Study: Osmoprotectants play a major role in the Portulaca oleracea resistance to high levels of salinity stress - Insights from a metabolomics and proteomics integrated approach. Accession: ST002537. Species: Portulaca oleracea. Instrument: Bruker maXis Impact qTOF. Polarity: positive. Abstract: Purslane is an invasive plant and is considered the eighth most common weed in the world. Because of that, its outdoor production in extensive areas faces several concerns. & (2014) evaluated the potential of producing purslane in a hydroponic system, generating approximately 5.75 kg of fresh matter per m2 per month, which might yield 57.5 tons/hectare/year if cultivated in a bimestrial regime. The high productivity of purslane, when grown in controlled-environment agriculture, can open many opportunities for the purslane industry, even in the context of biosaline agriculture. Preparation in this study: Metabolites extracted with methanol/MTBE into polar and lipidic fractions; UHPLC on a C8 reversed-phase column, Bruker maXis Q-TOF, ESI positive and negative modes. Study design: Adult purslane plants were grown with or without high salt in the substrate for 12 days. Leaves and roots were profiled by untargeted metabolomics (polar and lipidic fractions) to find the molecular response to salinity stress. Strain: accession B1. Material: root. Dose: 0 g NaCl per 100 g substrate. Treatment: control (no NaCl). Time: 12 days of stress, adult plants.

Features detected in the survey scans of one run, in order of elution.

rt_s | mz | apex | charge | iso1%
610 | 867.620 | 7.5e2 | - | -
610 | 315.157 | 7.6e2 | - | -
610 | 327.078 | 7.0e2 | - | -
611 | 781.057 | 6.8e2 | - | -
612 | 424.896 | 1.2e3 | - | -
612 | 430.912 | 9.9e2 | - | -
613 | 664.464 | 9.9e2 | - | -
613 | 758.552 | 8.9e2 | - | -
614 | 300.895 | 1.1e3 | - | -
614 | 612.482 | 1.0e3 | - | -
614 | 955.184 | 7.8e2 | - | -
614 | 913.665 | 7.6e2 | - | -
615 | 867.619 | 8.9e2 | 2 | 96
615 | 623.029 | 8.4e2 | - | -
615 | 495.833 | 8.4e2 | - | -
615 | 1012.723 | 7.9e2 | - | -
615 | 297.877 | 7.0e2 | - | -
617 | 359.315 | 7.7e2 | - | -
618 | 874.967 | 8.8e2 | - | -
618 | 433.331 | 9.8e2 | - | -
618 | 810.077 | 8.3e2 | - | -
618 | 723.015 | 6.9e2 | - | -
619 | 817.261 | 1.1e3 | - | -
619 | 925.661 | 7.8e2 | - | -
619 | 720.525 | 7.5e2 | - | -
619 | 824.644 | 9.6e2 | - | -
619 | 692.636 | 8.4e2 | - | -
619 | 955.186 | 7.0e2 | - | -
620 | 431.240 | 9.4e2 | - | -
620 | 420.317 | 8.3e2 | - | -
621 | 485.846 | 1.3e3 | - | -
621 | 473.828 | 1.3e3 | - | -
621 | 308.934 | 1.2e3 | - | -
621 | 549.405 | 8.6e2 | - | -
621 | 830.685 | 8.0e2 | - | -
621 | 469.799 | 7.6e2 | - | -
621 | 324.153 | 9.8e2 | - | -
622 | 720.188 | 8.6e2 | - | -
622 | 816.926 | 1.2e3 | - | -
622 | 468.388 | 8.4e2 | - | -
623 | 818.685 | 9.4e2 | - | -
623 | 430.912 | 1.1e3 | - | -
623 | 360.324 | 7.2e2 | - | -
623 | 397.271 | 7.1e2 | - | -
624 | 840.617 | 8.6e2 | - | -
624 | 693.494 | 7.6e2 | - | -
624 | 372.884 | 7.4e2 | - | -
624 | 952.353 | 7.1e2 | - | -
625 | 436.277 | 1.1e3 | - | -
625 | 983.701 | 1.0e3 | - | -
625 | 461.362 | 8.6e2 | - | -
625 | 739.536 | 8.5e2 | - | -
625 | 855.621 | 7.1e2 | 3 | 120
625 | 758.551 | 6.8e2 | - | -
625 | 489.805 | 1.0e3 | - | -
625 | 306.893 | 8.6e2 | - | -
625 | 752.038 | 7.8e2 | - | -
625 | 1100.286 | 7.7e2 | - | -
625 | 1012.723 | 7.6e2 | - | -
626 | 700.842 | 1.2e3 | - | -
626 | 954.682 | 8.9e2 | 2 | 88
626 | 817.261 | 8.6e2 | - | -
626 | 316.869 | 8.0e2 | - | -
626 | 896.639 | 8.0e2 | - | -
626 | 327.077 | 7.6e2 | - | -
627 | 354.284 | 8.6e2 | - | -
628 | 835.937 | 7.2e2 | - | -
628 | 781.057 | 1.0e3 | - | -
629 | 926.162 | 9.0e2 | - | -
629 | 897.142 | 8.1e2 | - | -
629 | 810.080 | 7.0e2 | - | -
629 | 681.492 | 9.8e2 | - | -
629 | 762.599 | 7.9e2 | - | -
629 | 424.361 | 7.8e2 | - | -
630 | 874.966 | 9.1e2 | - | -
630 | 522.597 | 8.1e2 | - | -
630 | 1071.263 | 7.4e2 | - | -
630 | 654.329 | 6.8e2 | - | -
630 | 642.801 | 6.9e2 | - | -
631 | 1013.224 | 7.4e2 | - | -
631 | 868.120 | 7.2e2 | - | -
631 | 388.254 | 1.1e3 | - | -
631 | 300.895 | 9.8e2 | - | -
631 | 797.245 | 8.1e2 | - | -
631 | 933.009 | 7.4e2 | - | -
631 | 354.284 | 7.2e2 | - | -
631 | 751.536 | 7.0e2 | - | -
632 | 438.379 | 1.1e3 | - | -
632 | 368.880 | 8.1e2 | - | -
632 | 758.883 | 1.0e3 | - | -
632 | 433.331 | 7.8e2 | - | -
633 | 430.910 | 9.3e2 | - | -
633 | 623.030 | 8.5e2 | - | -
633 | 722.515 | 9.2e2 | - | -
633 | 797.915 | 9.0e2 | - | -
633 | 664.465 | 9.0e2 | - | -
634 | 486.307 | 9.7e2 | - | -
634 | 1041.747 | 7.4e2 | - | -
635 | 300.929 | 8.1e2 | - | -
636 | 955.182 | 9.0e2 | - | -
636 | 550.628 | 8.6e2 | - | -
636 | 397.382 | 7.2e2 | - | -
638 | 777.898 | 1.1e3 | - | -
638 | 855.620 | 9.0e2 | - | -
638 | 839.100 | 8.6e2 | - | -
638 | 752.040 | 6.8e2 | - | -
638 | 719.856 | 1.1e3 | - | -
638 | 952.690 | 7.6e2 | - | -
639 | 1012.722 | 8.1e2 | - | -
640 | 388.254 | 1.1e3 | - | -
640 | 300.929 | 8.8e2 | - | -
640 | 378.900 | 8.6e2 | - | -
640 | 739.537 | 8.4e2 | - | -
640 | 433.331 | 6.9e2 | - | -
640 | 523.864 | 9.6e2 | - | -
640 | 720.190 | 8.8e2 | - | -
640 | 809.579 | 7.4e2 | 2 | 92
641 | 693.494 | 6.8e2 | - | -
642 | 758.552 | 7.5e2 | - | -
642 | 1070.763 | 7.4e2 | - | -
642 | 549.405 | 7.0e2 | - | -
642 | 431.242 | 7.6e2 | - | -
642 | 438.378 | 7.5e2 | - | -
643 | 700.842 | 9.0e2 | - | -
643 | 896.640 | 1.1e3 | - | -
643 | 473.828 | 8.3e2 | - | -
643 | 354.283 | 7.9e2 | - | -
644 | 838.600 | 9.4e2 | - | -
644 | 874.966 | 9.0e2 | - | -
644 | 430.911 | 8.7e2 | - | -
644 | 955.183 | 7.8e2 | - | -
645 | 817.261 | 7.6e2 | - | -
645 | 315.157 | 7.1e2 | - | -
646 | 739.535 | 1.2e3 | - | -
646 | 353.266 | 9.1e2 | - | -
646 | 297.877 | 6.9e2 | - | -
647 | 433.331 | 9.3e2 | - | -
647 | 835.940 | 7.3e2 | - | -
647 | 664.466 | 7.0e2 | - | -
648 | 377.326 | 8.0e2 | - | -
648 | 954.682 | 9.1e2 | - | -
648 | 780.556 | 8.4e2 | 2 | 131
648 | 983.701 | 8.4e2 | - | -
648 | 550.627 | 7.4e2 | - | -
649 | 511.472 | 7.4e2 | - | -
650 | 367.113 | 9.7e2 | - | -
650 | 406.329 | 8.3e2 | - | -
650 | 984.703 | 7.2e2 | - | -
651 | 486.306 | 1.2e3 | - | -
651 | 371.227 | 9.8e2 | - | -
651 | 397.383 | 9.2e2 | - | -
651 | 897.139 | 7.8e2 | - | -
651 | 324.153 | 7.6e2 | - | -
651 | 306.895 | 8.8e2 | - | -
651 | 809.578 | 8.6e2 | - | -
652 | 642.800 | 9.0e2 | - | -
652 | 438.378 | 6.9e2 | - | -
652 | 1013.225 | 9.2e2 | - | -
652 | 722.514 | 8.0e2 | - | -
654 | 495.831 | 1.2e3 | - | -
654 | 359.316 | 9.0e2 | - | -
654 | 739.201 | 7.9e2 | - | -
654 | 482.404 | 9.4e2 | - | -
654 | 777.896 | 7.6e2 | - | -
655 | 300.895 | 9.8e2 | - | -
655 | 925.661 | 8.2e2 | - | -
655 | 868.121 | 7.8e2 | - | -
655 | 461.362 | 1.1e3 | - | -
655 | 758.217 | 7.6e2 | - | -
656 | 297.878 | 1.2e3 | - | -
656 | 752.034 | 8.3e2 | - | -
656 | 297.242 | 8.3e2 | - | -
656 | 862.691 | 7.9e2 | - | -
656 | 855.625 | 1.1e3 | - | -
656 | 797.244 | 7.8e2 | 3 | 122
657 | 377.326 | 8.4e2 | - | -
657 | 700.841 | 1.1e3 | - | -
657 | 836.272 | 9.2e2 | - | -
657 | 522.596 | 7.5e2 | - | -
657 | 758.551 | 7.4e2 | - | -
658 | 468.390 | 1.0e3 | - | -
658 | 1521.971 | 9.6e2 | - | -
658 | 308.194 | 9.0e2 | - | -
658 | 751.536 | 8.1e2 | - | -
658 | 896.638 | 1.1e3 | - | -
658 | 353.266 | 9.4e2 | - | -
659 | 664.465 | 9.6e2 | - | -
659 | 371.228 | 8.5e2 | - | -
659 | 723.019 | 7.7e2 | - | -
659 | 662.146 | 7.5e2 | - | -
660 | 692.633 | 8.7e2 | - | -
660 | 523.864 | 1.0e3 | - | -
660 | 315.157 | 9.5e2 | - | -
660 | 778.565 | 9.0e2 | - | -
660 | 739.203 | 8.9e2 | 3 | 91
660 | 549.406 | 7.9e2 | - | -
660 | 299.872 | 7.6e2 | - | -
661 | 897.140 | 8.2e2 | - | -
661 | 855.955 | 7.1e2 | - | -
661 | 722.515 | 7.0e2 | - | -
661 | 654.331 | 7.0e2 | - | -
661 | 883.623 | 7.6e2 | - | -
662 | 406.330 | 7.4e2 | - | -
662 | 297.878 | 9.2e2 | - | -
663 | 388.254 | 1.1e3 | - | -
663 | 379.014 | 9.8e2 | - | -
663 | 433.332 | 8.8e2 | - | -
663 | 642.801 | 8.1e2 | - | -
663 | 925.661 | 7.6e2 | - | -
663 | 360.321 | 7.1e2 | - | -
663 | 295.954 | 7.0e2 | - | -
663 | 867.619 | 1.0e3 | 2 | 75
664 | 984.204 | 7.0e2 | - | -
664 | 1222.989 | 9.1e2 | - | -
665 | 1100.289 | 7.2e2 | - | -
665 | 1071.263 | 6.8e2 | - | -
665 | 835.941 | 9.5e2 | - | -
666 | 397.272 | 7.6e2 | - | -
666 | 406.328 | 7.8e2 | - | -
667 | 719.854 | 1.0e3 | - | -
667 | 297.242 | 7.4e2 | - | -
667 | 809.575 | 7.3e2 | - | -
667 | 894.645 | 6.8e2 | - | -
667 | 926.162 | 1.0e3 | - | -
667 | 816.924 | 8.4e2 | 3 | 87
667 | 693.494 | 7.8e2 | - | -
668 | 327.078 | 6.9e2 | - | -
668 | 316.869 | 6.8e2 | - | -
668 | 839.100 | 8.6e2 | - | -
669 | 345.131 | 1.1e3 | - | -
669 | 797.578 | 8.0e2 | - | -
669 | 353.266 | 9.6e2 | - | -
669 | 714.567 | 8.7e2 | - | -
670 | 838.598 | 1.0e3 | - | -
670 | 438.379 | 9.8e2 | - | -
670 | 777.896 | 8.2e2 | - | -
670 | 378.900 | 9.9e2 | - | -
670 | 897.142 | 9.3e2 | - | -
671 | 722.513 | 9.3e2 | - | -
671 | 681.492 | 1.2e3 | - | -
671 | 875.303 | 8.4e2 | - | -
671 | 1521.968 | 7.0e2 | - | -
672 | 344.227 | 1.2e3 | - | -
673 | 894.316 | 9.3e2 | - | -
673 | 723.014 | 9.6e2 | - | -
674 | 1100.285 | 7.7e2 | - | -
675 | 489.805 | 1.0e3 | - | -
675 | 664.467 | 8.6e2 | - | -
675 | 868.119 | 8.2e2 | - | -
675 | 654.333 | 9.0e2 | - | -
676 | 1041.741 | 7.5e2 | 2 | 132
676 | 523.864 | 1.1e3 | - | -
676 | 816.925 | 8.9e2 | - | -
676 | 681.159 | 8.1e2 | - | -
676 | 661.813 | 8.0e2 | - | -
676 | 377.327 | 7.3e2 | - | -
677 | 797.245 | 7.0e2 | - | -
677 | 954.683 | 7.7e2 | - | -
678 | 424.896 | 1.3e3 | - | -
678 | 719.854 | 1.0e3 | - | -
678 | 406.328 | 9.0e2 | - | -
678 | 367.111 | 8.3e2 | - | -
678 | 623.030 | 7.2e2 | - | -
678 | 700.842 | 1.1e3 | - | -
679 | 473.828 | 9.2e2 | - | -
679 | 495.830 | 8.2e2 | - | -
679 | 720.190 | 1.1e3 | - | -
680 | 797.578 | 9.1e2 | - | -
680 | 984.204 | 6.8e2 | - | -
680 | 896.638 | 1.1e3 | 2 | 60
681 | 664.463 | 1.1e3 | - | -
681 | 867.619 | 1.0e3 | - | -
681 | 778.231 | 1.1e3 | - | -
681 | 324.152 | 1.0e3 | - | -
681 | 925.660 | 1.0e3 | - | -
682 | 722.513 | 7.2e2 | - | -
683 | 778.568 | 6.8e2 | - | -
683 | 388.254 | 1.2e3 | - | -
683 | 797.911 | 1.2e3 | - | -
683 | 855.620 | 7.7e2 | - | -
683 | 486.305 | 7.2e2 | - | -
684 | 809.576 | 8.9e2 | - | -
684 | 739.537 | 1.1e3 | - | -
684 | 1042.245 | 7.8e2 | - | -
685 | 758.221 | 8.8e2 | - | -
686 | 874.967 | 9.8e2 | - | -
686 | 720.189 | 7.7e2 | - | -
686 | 308.193 | 7.3e2 | - | -
686 | 816.589 | 6.8e2 | - | -
687 | 926.163 | 8.0e2 | - | -
687 | 897.140 | 7.7e2 | - | -
688 | 354.283 | 9.9e2 | - | -
688 | 875.300 | 8.8e2 | - | -
688 | 468.388 | 7.8e2 | - | -
688 | 363.312 | 7.0e2 | - | -
688 | 758.548 | 1.2e3 | - | -
689 | 491.840 | 7.7e2 | - | -
689 | 896.639 | 7.2e2 | - | -
690 | 509.848 | 7.4e2 | - | -
690 | 781.057 | 7.0e2 | - | -
690 | 868.119 | 8.9e2 | - | -
691 | 751.536 | 1.0e3 | - | -
691 | 955.182 | 9.4e2 | - | -
691 | 838.598 | 7.8e2 | - | -
691 | 458.264 | 7.6e2 | - | -
692 | 315.156 | 7.8e2 | - | -
692 | 406.329 | 7.6e2 | - | -
692 | 933.011 | 7.0e2 | - | -
692 | 836.272 | 1.0e3 | - | -
692 | 897.142 | 7.0e2 | - | -
693 | 923.010 | 1.2e3 | - | -
693 | 983.699 | 8.0e2 | - | -
693 | 1013.225 | 7.8e2 | - | -
693 | 550.630 | 7.9e2 | - | -
693 | 1042.244 | 7.3e2 | - | -
694 | 867.618 | 8.2e2 | - | -
694 | 662.147 | 7.2e2 | - | -
694 | 1129.303 | 7.2e2 | - | -
694 | 718.775 | 7.2e2 | - | -
695 | 681.159 | 6.8e2 | - | -
695 | 344.227 | 9.7e2 | - | -
695 | 984.204 | 9.3e2 | - | -
696 | 780.555 | 8.0e2 | - | -
696 | 700.840 | 7.3e2 | - | -
696 | 654.331 | 8.2e2 | - | -
696 | 809.577 | 8.0e2 | - | -
697 | 816.924 | 8.2e2 | - | -
697 | 954.683 | 6.9e2 | - | -
697 | 661.812 | 9.4e2 | - | -
697 | 424.362 | 7.2e2 | - | -
697 | 664.464 | 6.9e2 | - | -
698 | 306.894 | 1.1e3 | - | -
698 | 523.864 | 7.1e2 | - | -
699 | 473.828 | 8.6e2 | - | -
700 | 549.406 | 1.0e3 | - | -
700 | 388.253 | 8.3e2 | - | -
700 | 623.029 | 7.7e2 | - | -
700 | 300.201 | 7.3e2 | - | -
701 | 897.138 | 8.6e2 | - | -
702 | 681.160 | 9.5e2 | - | -
702 | 719.857 | 8.5e2 | - | -
703 | 367.113 | 7.3e2 | - | -
703 | 359.315 | 7.2e2 | - | -
703 | 681.829 | 7.6e2 | - | -
704 | 345.133 | 1.2e3 | - | -
704 | 632.544 | 1.1e3 | - | -
704 | 523.862 | 7.4e2 | - | -
704 | 778.566 | 7.1e2 | - | -
704 | 781.059 | 6.8e2 | - | -
704 | 751.535 | 8.8e2 | 2 | 70
704 | 925.660 | 7.0e2 | - | -
705 | 758.883 | 1.1e3 | - | -
705 | 722.513 | 8.8e2 | - | -
705 | 360.322 | 7.6e2 | - | -
705 | 896.640 | 7.5e2 | - | -
705 | 1042.243 | 7.2e2 | - | -
705 | 549.407 | 9.4e2 | - | -
705 | 1013.225 | 8.8e2 | - | -
705 | 894.312 | 7.3e2 | - | -
706 | 344.227 | 6.8e2 | - | -
706 | 354.282 | 7.0e2 | - | -
706 | 835.939 | 7.0e2 | 3 | 145
706 | 461.362 | 6.8e2 | - | -
707 | 397.271 | 9.1e2 | - | -
707 | 410.384 | 7.6e2 | - | -
707 | 526.431 | 6.9e2 | - | -
708 | 458.262 | 9.4e2 | - | -
708 | 454.470 | 8.4e2 | - | -
708 | 406.330 | 8.4e2 | - | -
708 | 476.451 | 1.2e3 | - | -
708 | 642.803 | 7.5e2 | - | -
709 | 838.597 | 9.8e2 | - | -
709 | 896.640 | 9.7e2 | - | -
709 | 1071.270 | 7.3e2 | - | -
709 | 797.911 | 6.9e2 | - | -
709 | 648.519 | 1.3e3 | - | -
710 | 308.193 | 8.9e2 | - | -
710 | 523.863 | 7.3e2 | - | -
711 | 433.331 | 9.0e2 | - | -
711 | 874.968 | 8.6e2 | - | -
711 | 368.425 | 8.0e2 | - | -
712 | 304.896 | 1.3e3 | - | -
713 | 300.929 | 1.0e3 | - | -
713 | 486.304 | 9.3e2 | - | -
713 | 700.508 | 7.7e2 | - | -
713 | 925.658 | 6.8e2 | - | -
714 | 1222.993 | 7.6e2 | - | -
714 | 430.912 | 1.1e3 | 3 | 60
714 | 778.231 | 1.1e3 | 3 | 74
715 | 471.794 | 1.3e3 | - | -
715 | 489.805 | 1.2e3 | - | -
715 | 720.187 | 9.8e2 | - | -
715 | 739.203 | 7.2e2 | 3 | 126
715 | 681.827 | 7.0e2 | - | -
716 | 388.254 | 1.1e3 | - | -
716 | 713.562 | 9.8e2 | - | -
716 | 336.930 | 8.6e2 | - | -
716 | 377.327 | 7.1e2 | - | -
716 | 424.363 | 7.0e2 | - | -
717 | 482.405 | 1.2e3 | - | -
